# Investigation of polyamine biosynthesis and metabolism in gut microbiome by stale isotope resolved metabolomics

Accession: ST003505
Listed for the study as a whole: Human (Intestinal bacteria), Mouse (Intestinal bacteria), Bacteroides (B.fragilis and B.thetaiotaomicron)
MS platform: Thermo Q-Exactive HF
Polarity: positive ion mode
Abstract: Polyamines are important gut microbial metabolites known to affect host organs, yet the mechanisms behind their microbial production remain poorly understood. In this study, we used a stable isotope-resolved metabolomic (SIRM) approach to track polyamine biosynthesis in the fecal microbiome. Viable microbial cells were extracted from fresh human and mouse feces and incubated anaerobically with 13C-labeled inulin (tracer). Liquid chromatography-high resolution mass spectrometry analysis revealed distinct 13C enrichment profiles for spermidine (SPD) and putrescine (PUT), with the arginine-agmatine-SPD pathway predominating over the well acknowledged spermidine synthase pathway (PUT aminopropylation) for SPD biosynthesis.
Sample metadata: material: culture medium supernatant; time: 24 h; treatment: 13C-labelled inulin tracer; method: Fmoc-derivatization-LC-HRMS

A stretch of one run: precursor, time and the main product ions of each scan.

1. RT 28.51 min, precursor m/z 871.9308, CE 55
65.985 733
81.086 803
84.066 700
114.893 842
122.875 861
152.945 689
247.299 796
315.697 999
390.202 859
409.322 800
421.402 829
483.775 770

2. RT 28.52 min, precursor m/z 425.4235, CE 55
65.944 785
84.908 805
107.932 962
202.773 999
355.974 886

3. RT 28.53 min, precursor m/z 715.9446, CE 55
51.938 752
71.917 864
120.145 881
187.971 952
258.996 899
336.704 999

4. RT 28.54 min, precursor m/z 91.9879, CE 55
51.548 999

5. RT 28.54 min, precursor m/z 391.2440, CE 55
56.413 783
58.806 969
75.484 897
254.861 999
297.971 974

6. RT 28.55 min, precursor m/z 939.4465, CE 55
88.895 815
418.923 999
425.686 875
779.925 932

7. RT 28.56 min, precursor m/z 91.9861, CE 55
50.445 745
59.676 862
64.371 806
71.052 848
81.182 999

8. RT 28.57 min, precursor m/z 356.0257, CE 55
54.707 953
58.628 763
93.188 902
164.231 825
173.074 892
229.517 999
235.990 922

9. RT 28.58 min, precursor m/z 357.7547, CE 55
68.303 870
345.837 999

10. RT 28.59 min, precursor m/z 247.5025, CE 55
53.003 770
58.425 951
105.577 999
184.732 937
199.883 961

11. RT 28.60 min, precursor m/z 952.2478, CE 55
73.904 692
110.863 928
392.977 999
422.999 995
488.890 900
713.525 924

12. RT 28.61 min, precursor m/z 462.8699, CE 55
61.052 789
81.106 934
85.886 879
169.959 999
